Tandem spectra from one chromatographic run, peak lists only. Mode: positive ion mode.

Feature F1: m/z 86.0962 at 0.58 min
strong (>30%): 86.0968
medium (5-30%): 84.9578 86.0611
weak (<5%): 86.0288

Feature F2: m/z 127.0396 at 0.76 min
strong (>30%): 84.9583 109.0304 127.0417
medium (5-30%): 97.0304 99.0002 100.9928 105.0366 108.0444 113.0319

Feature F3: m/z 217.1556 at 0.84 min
strong (>30%): 84.9572 99.0442 217.1581
medium (5-30%): 93.0743 100.0493 105.0312 114.9839 116.9759 131.0054 144.0680 146.0295 156.0080 161.9897 163.0305 171.1527 171.9893 172.9504 188.9881 191.0281 196.9222 200.0768 200.0913

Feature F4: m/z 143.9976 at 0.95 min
strong (>30%): 84.9599
medium (5-30%): 78.0012 84.0801 85.0645 95.0485 98.0519 99.0421 102.9686 110.0292 110.0510 113.9644 114.0284 114.9540 115.0096 116.9623 121.0324 125.9883 127.0164 131.9727 132.0103 132.0453 133.0338

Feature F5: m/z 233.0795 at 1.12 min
strong (>30%): 84.9600 162.9709 233.0805
medium (5-30%): 86.9534 101.0577 116.9609 128.1056 136.9931 143.9901 145.0172 145.9635 146.9725 152.0689 161.0586 162.0076 180.9780 181.0424 193.0041 197.1183 209.0091 211.0120 215.1448

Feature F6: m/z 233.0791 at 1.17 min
strong (>30%): 84.9575 233.0803
medium (5-30%): 86.0983 100.9689 125.9894 131.9768 132.1013 144.9617 145.0159 152.0708 162.9683 165.0103 187.1507 193.0050 193.9877 199.1333 208.8611 208.9782 213.0006 214.1445 215.1402 225.0455

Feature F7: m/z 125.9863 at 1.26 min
strong (>30%): 84.9591
medium (5-30%): 80.9916 81.0180 81.0504 81.0684 84.0452 97.9925 100.0289 102.9368 102.9641 106.9476 109.0276 113.0363

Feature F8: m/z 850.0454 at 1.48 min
strong (>30%): 807.9975
medium (5-30%): 175.0551 228.9110 233.0869 234.9670 243.9419 245.9350 247.0090 248.9174 258.9632 291.9334 319.9370 340.9222 451.9541 563.9774 635.9650 655.9664 668.1005 675.9911 713.3595 809.0055 850.0488

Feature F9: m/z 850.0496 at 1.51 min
strong (>30%): 807.9998
medium (5-30%): 167.9374 183.9520 227.9277 228.9127 246.9201 311.7709 563.9632 675.9859 809.0046
weak (<5%): 175.9893 185.9211 206.9541 208.9240 228.9887 245.9400 267.9152 287.9872 522.9891 631.0633 635.8044 809.9998

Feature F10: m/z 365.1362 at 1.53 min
strong (>30%): 126.0584 365.1406
medium (5-30%): 97.0642 107.0867 139.0603 143.0147 149.0256 151.0013 153.9925 184.0961 204.1439 229.9833 230.1360 231.0977 236.9787 243.0104 299.0688 311.8884 324.9537 329.1704 347.1804 355.2508

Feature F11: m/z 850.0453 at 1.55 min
strong (>30%): 807.9978
medium (5-30%): 175.9890 228.9133 245.9371 247.9330 348.9805 359.9421 543.9757 563.9633 676.0113 695.9883 809.0081 850.0499
weak (<5%): 165.9451 230.9233 246.9133 299.9313 328.9707 528.7639 675.9811 676.9717 807.9083

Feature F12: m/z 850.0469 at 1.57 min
strong (>30%): 807.9988
medium (5-30%): 167.9411 185.9467 233.0765 245.9348 675.9689 809.0031 850.0448
weak (<5%): 123.0442 143.0125 144.0667 212.9135 359.9624 405.8421 431.9429 441.9986 451.9636 460.9832 465.8450 735.6607 796.1484 807.9243

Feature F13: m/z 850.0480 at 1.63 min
strong (>30%): 248.9193 808.0128 809.0110
medium (5-30%): 154.9926 161.0294 227.9248 229.9164 233.0848 243.9415 245.9444 246.9205 247.9299 319.9276 332.9729 375.7366 400.0205 563.9620 609.5057 675.9775 676.9727 807.8135 850.0370

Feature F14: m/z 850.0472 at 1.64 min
strong (>30%): 808.0018
medium (5-30%): 151.0037 171.0173 227.9261 245.9380 247.9308 248.9162 265.0798 314.9220 563.9648 655.9772 656.9859 675.9731 809.0036 850.0488
weak (<5%): 155.9894 166.9553 221.9525 238.9168 302.9431 328.9728 453.9491

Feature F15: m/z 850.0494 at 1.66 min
strong (>30%): 807.9984
medium (5-30%): 228.9103 233.0797 234.9542 245.9347 271.9338 655.9766 675.9789 807.9227 809.0172 810.0111 850.0500
weak (<5%): 134.9930 154.9804 166.9619 184.9659 197.0919 215.9206 226.9172 233.9784 299.9474 411.9320

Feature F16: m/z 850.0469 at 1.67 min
strong (>30%): 807.9993
medium (5-30%): 212.9120 227.9274 228.9172 245.9399 247.9309 318.9231 431.9446 675.9695 809.0183 850.0394
weak (<5%): 149.9723 225.9306 238.9591 243.9358 340.9209 429.6857 564.9678 584.4070 643.8339 644.1556 676.9664

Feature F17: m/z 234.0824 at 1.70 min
strong (>30%): 85.9623 132.1030 133.0401 144.9992 165.0041 174.9932 181.0378 193.0027 234.0831
medium (5-30%): 86.0298 86.0987 96.9947 129.9871 130.9599 148.0030 151.0228 161.0133 183.0150 187.0268 195.1028 203.9149 215.1399

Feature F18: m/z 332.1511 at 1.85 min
strong (>30%): 105.0332 149.0605
medium (5-30%): 150.0641
weak (<5%): 77.0380 95.0465 115.0498 129.0983 132.0059 132.1049 139.0064 145.1062 172.0971 177.0609 187.0033 187.1457 198.9490 215.1428 253.0121 265.1021 288.9950 292.9090 314.0832

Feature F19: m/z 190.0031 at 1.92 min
strong (>30%): 84.9590
medium (5-30%): 97.0645 101.9850 102.9705 106.0311 111.0438 115.0519 116.9629 118.9799 119.9423 120.0843 125.9875 135.0060 144.0107 144.9537 157.0819 160.9854 162.0059 168.0437 171.9663 179.0459 181.0432

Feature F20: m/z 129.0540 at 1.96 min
strong (>30%): 84.9585
medium (5-30%): 76.9790 84.0840 86.0958 86.9899 94.0293 96.0250 110.0321 111.0791 112.9545 116.0574

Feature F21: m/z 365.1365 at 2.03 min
strong (>30%): 365.1410
medium (5-30%): 132.9630 135.1202 140.0612 142.0923 164.0015 180.9804 187.0701 188.0150 211.1152 212.1290 218.9509 230.8467 233.0497 244.1046 254.9870 258.1241 276.0949 281.1392 283.1614 297.0789 349.1656

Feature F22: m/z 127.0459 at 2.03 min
strong (>30%): 84.9598 127.0480
medium (5-30%): 80.9945 82.0664 85.0277 85.9598 86.9574 99.0001 99.0772 102.9688 103.0375 103.9715 108.0442 109.0290
weak (<5%): 114.0403

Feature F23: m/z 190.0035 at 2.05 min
strong (>30%): 84.9584 162.0069
medium (5-30%): 84.9273 88.0171 102.9719 103.0399 107.0832 113.9540 117.0581 120.0794 123.9636 125.9848 129.0641 131.0493 144.9616 147.0897 148.9738 162.9708 164.0323 167.0643 168.9791 189.9997

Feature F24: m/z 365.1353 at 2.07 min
strong (>30%): 365.1340
medium (5-30%): 122.0632 127.0384 131.0016 156.8912 157.0780 166.9454 166.9831 172.8567 188.1149 188.9912 222.1248 241.0288 270.0263 273.0819 288.9959 290.0182 292.0659 311.1674 329.1747 345.0697 355.2168

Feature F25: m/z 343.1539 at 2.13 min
strong (>30%): 105.0332 163.0754
medium (5-30%): 86.0981 132.1050 135.0041 140.0712 141.1071 142.1496 164.0867 175.0704 183.0185 186.0103 197.0074 216.0290 259.0362 264.9819 280.0543 297.0180 298.9784 312.1331 341.0797 341.2629

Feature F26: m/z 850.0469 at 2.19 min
strong (>30%): 808.0017
medium (5-30%): 227.9271 245.9371 246.9234 247.9331 451.9593 675.9962 699.0485 809.0021
weak (<5%): 143.9988 186.9919 210.9201 232.9239 233.0799 294.0949 337.9454 388.9858 411.9323 430.9687 671.6287 695.8702 697.9884

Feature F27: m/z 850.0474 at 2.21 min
strong (>30%): 807.9966
medium (5-30%): 212.9129 216.9542 227.9294 229.9195 245.9334 246.9227 254.9761 272.7977 295.9286 299.9305 344.0545 359.9475 527.9711 565.9852 655.9679 675.9861 695.9785 808.9983 810.0261
weak (<5%): 250.9135 313.0946

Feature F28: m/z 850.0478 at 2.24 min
strong (>30%): 808.0005
medium (5-30%): 166.9610 216.9539 227.9237 232.9219 241.9514 245.9368 248.9304 319.9387 563.9666 583.9765 655.9781 675.9942 808.9860
weak (<5%): 136.0139 211.9311 233.0836 275.9459 334.8104 347.4137 348.9737 349.9831

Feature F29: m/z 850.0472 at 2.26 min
strong (>30%): 807.9955
medium (5-30%): 210.9211 212.9185 225.9391 228.9088 245.9365 248.9203 319.9274 339.9375 471.9530 656.9568 675.9838 730.8116 809.0015
weak (<5%): 89.1121 106.9765 135.0036 366.7722 456.9481 461.0030 623.3559 810.0004

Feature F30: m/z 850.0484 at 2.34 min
strong (>30%): 675.9814 808.0048 809.0103
medium (5-30%): 144.0019 225.9283 227.9242 228.9069 245.9358 246.9232 247.9377 249.8944 266.9266 299.9307 317.9413 319.9339 328.9745 333.3825 347.9539 432.9543 635.9609 655.9857 850.0402

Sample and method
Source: Homo sapiens
Instrument: maXis
Run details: material: stool; treatment: antibiotic use: <1 month; extract: 90% ethanol; clinical group: rotavirus vaccine responder; cesarean delivery: Yes
Title: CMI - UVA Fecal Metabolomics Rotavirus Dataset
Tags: CMI, GNPS, Fecal, Metabolomics
